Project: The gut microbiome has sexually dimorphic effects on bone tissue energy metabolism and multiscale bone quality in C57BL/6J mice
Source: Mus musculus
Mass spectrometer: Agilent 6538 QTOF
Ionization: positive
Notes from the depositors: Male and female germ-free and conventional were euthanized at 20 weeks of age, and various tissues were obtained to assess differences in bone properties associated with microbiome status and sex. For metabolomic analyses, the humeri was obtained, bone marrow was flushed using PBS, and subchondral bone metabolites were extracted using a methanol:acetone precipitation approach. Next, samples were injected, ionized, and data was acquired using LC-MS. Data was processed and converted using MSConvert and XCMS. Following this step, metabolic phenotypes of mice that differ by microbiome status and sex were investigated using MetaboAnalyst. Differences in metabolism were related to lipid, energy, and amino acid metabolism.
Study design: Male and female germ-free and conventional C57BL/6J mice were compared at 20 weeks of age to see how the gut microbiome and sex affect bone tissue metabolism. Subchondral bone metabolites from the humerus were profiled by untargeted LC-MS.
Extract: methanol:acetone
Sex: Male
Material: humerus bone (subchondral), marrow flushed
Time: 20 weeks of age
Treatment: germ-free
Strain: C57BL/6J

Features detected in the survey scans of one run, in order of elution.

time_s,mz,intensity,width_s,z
461,131.959,2.6e3,84,-
461,123.007,2.4e3,232,-
461,132.928,2.0e3,14,-
461,308.841,1.9e3,37,-
462,120.964,5.8e3,23,-
462,161.977,2.2e3,38,-
464,217.103,4.4e3,52,-
464,692.378,3.6e3,5,-
464,292.869,2.6e3,18,-
464,124.241,1.5e3,29,-
464,124.253,1.5e3,12,-
465,110.945,3.4e3,7,-
465,130.155,2.5e3,53,-
465,116.102,1.7e3,48,-
465,335.860,1.7e3,26,-
466,100.928,3.7e3,196,-
466,194.932,1.9e3,19,-
466,139.984,1.6e3,19,-
466,123.027,1.2e3,8,-
468,234.880,2.0e3,8,-
468,138.965,1.5e3,12,-
468,124.222,1.4e3,15,-
469,156.074,1.9e3,16,-
470,205.905,4.8e3,78,-
470,217.097,3.7e3,8,-
470,220.854,3.5e3,15,-
470,139.100,3.0e3,8,-
470,1259.929,1.4e3,20,-
472,158.959,1.6e3,14,-
473,160.982,4.6e3,116,-
473,140.915,4.0e3,72,-
473,256.902,2.9e3,87,-
473,226.158,2.2e3,14,-
473,158.946,2.1e3,121,-
473,123.054,1.7e3,34,-
474,116.947,3.1e3,59,-
476,236.851,1.6e3,18,-
477,120.968,5.6e3,41,-
477,166.128,3.3e3,54,-
477,295.188,1.7e3,84,-
479,139.104,3.4e3,20,-
479,172.856,2.4e3,49,-
479,214.136,1.8e3,11,-
479,124.210,1.5e3,27,-
480,159.965,2.3e3,99,-
480,144.927,2.2e3,10,-
480,124.318,1.1e3,19,-
483,226.152,1.8e3,14,-
484,498.596,4.0e3,11,-
484,102.088,1.8e3,49,-
485,262.918,2.0e3,147,-
487,124.245,1.4e3,15,-
487,124.315,1.2e3,15,-
488,130.998,1.7e3,19,-
488,167.152,1.5e3,12,-
488,150.933,1.5e3,11,-
488,266.874,1.4e3,25,-
489,248.893,2.9e3,159,-
489,109.987,2.7e3,247,-
489,124.202,1.5e3,19,-
489,178.889,1.5e3,12,-
491,113.935,4.0e3,15,-
492,220.875,2.4e3,12,-
492,305.154,2.2e3,86,-
492,141.978,1.5e3,15,-
494,126.997,2.0e3,54,-
494,214.136,1.9e3,10,-
494,111.965,1.7e3,19,-
494,198.125,1.5e3,22,-
494,124.256,1.4e3,22,-
494,243.936,1.3e3,14,-
494,124.330,1.2e3,10,-
495,115.956,6.0e3,119,-
495,113.939,3.7e3,45,-
495,282.902,1.6e3,8,-
496,513.279,4.6e3,7,3
496,217.103,4.1e3,22,-
496,117.957,1.9e3,20,-
496,132.063,1.5e3,14,-
496,308.841,1.4e3,5,-
496,124.322,1.2e3,18,-
498,125.960,1.8e3,5,-
498,1559.908,1.1e3,25,-
499,201.883,3.9e3,143,-
500,172.861,2.2e3,8,-
503,174.143,2.6e3,116,-
503,124.318,1.3e3,16,-
504,193.923,1.5e3,10,-
506,527.951,3.8e3,7,3
507,102.937,2.5e3,75,-
507,124.299,1.5e3,15,-
507,241.877,1.1e3,14,-
509,221.874,1.7e3,54,-
510,139.104,3.0e3,23,-
510,121.964,1.8e3,19,-
510,124.357,1.0e3,10,-
511,141.957,5.2e3,15,-
511,104.954,1.5e3,15,-
511,130.998,1.5e3,16,-
511,234.880,1.1e3,15,-
513,137.102,5.3e3,8,-
513,305.148,2.2e3,16,-
513,111.965,2.0e3,31,-
513,161.977,1.4e3,14,-
514,112.976,1.5e3,10,-
514,167.152,1.4e3,16,-
514,193.972,1.2e3,11,-
515,115.960,5.3e3,11,-
515,542.959,2.6e3,7,-
515,152.901,2.0e3,132,-
515,292.875,1.7e3,22,-
515,148.089,1.1e3,14,-
517,220.875,1.8e3,44,-
517,135.923,1.8e3,14,-
517,132.063,1.3e3,10,-
517,120.078,1.2e3,15,-
518,121.086,2.3e3,68,-
518,198.125,1.6e3,18,-
519,217.097,4.7e3,74,-
519,113.935,3.6e3,16,-
519,134.891,2.4e3,18,-
519,133.964,1.7e3,34,-
521,126.993,1.3e3,7,-
522,116.951,2.1e3,14,-
522,112.939,1.6e3,29,-
522,272.873,1.6e3,20,-
522,285.271,1.4e3,8,-
522,178.884,1.4e3,29,-
523,115.960,4.8e3,15,-
523,324.886,1.7e3,44,-
523,164.925,1.2e3,12,-
525,140.915,2.3e3,11,-
526,557.299,3.3e3,7,-
526,128.960,3.0e3,11,-
526,128.948,3.0e3,11,-
528,139.100,2.3e3,29,-
528,236.851,1.5e3,23,-
529,193.923,1.9e3,29,-
529,138.965,1.7e3,16,-
529,124.264,1.1e3,10,-
530,111.943,4.6e3,22,-
530,166.133,3.0e3,8,-
530,213.886,2.3e3,12,-
530,132.899,1.5e3,12,-
532,148.093,1.5e3,10,-
532,124.253,1.3e3,11,-
533,157.891,9.2e2,14,-
534,128.956,3.1e3,38,-
534,134.887,2.0e3,16,-
534,226.152,1.8e3,14,-
534,135.923,1.6e3,23,-
534,1221.975,1.3e3,37,-
534,123.054,1.1e3,12,-
536,571.976,2.6e3,7,3
536,220.927,2.0e3,10,-
536,102.088,1.3e3,11,-
537,158.959,2.1e3,95,-
537,124.163,2.1e3,14,-
537,144.927,1.6e3,20,-
538,245.095,1.3e3,5,-
541,128.960,2.5e3,8,-
541,100.939,2.1e3,27,-
541,214.136,2.0e3,26,-
541,236.851,1.8e3,155,-
543,172.856,2.2e3,61,-
543,197.891,1.8e3,10,-
543,149.935,1.4e3,27,-
544,130.998,1.5e3,26,-
545,220.880,1.7e3,11,-
545,122.141,1.1e3,18,-
547,586.649,2.6e3,5,3
547,117.957,1.7e3,34,-
547,160.943,1.6e3,14,-
548,194.932,1.5e3,22,-
549,193.923,1.6e3,22,-
549,295.188,1.5e3,22,-
549,124.175,1.4e3,10,-
549,124.191,1.3e3,11,-
549,124.222,1.2e3,16,-
551,226.948,2.6e3,262,-
551,148.093,1.6e3,14,-
551,200.852,1.3e3,12,-
552,125.960,2.4e3,60,-
552,132.899,1.6e3,8,-
553,120.968,5.9e3,11,-
553,128.948,3.4e3,22,-
553,120.078,1.0e3,10,-
555,104.104,4.0e3,16,-
555,113.935,3.0e3,18,-
556,134.891,2.8e3,59,-
556,166.128,2.5e3,114,-
556,226.152,1.8e3,38,-
556,123.054,1.4e3,11,-
558,124.229,1.2e3,20,-
559,126.961,5.2e3,79,-
559,112.976,1.6e3,14,-
559,198.125,1.3e3,11,-
560,143.995,3.7e3,95,-
560,215.119,1.8e3,35,-
562,220.875,1.7e3,19,-
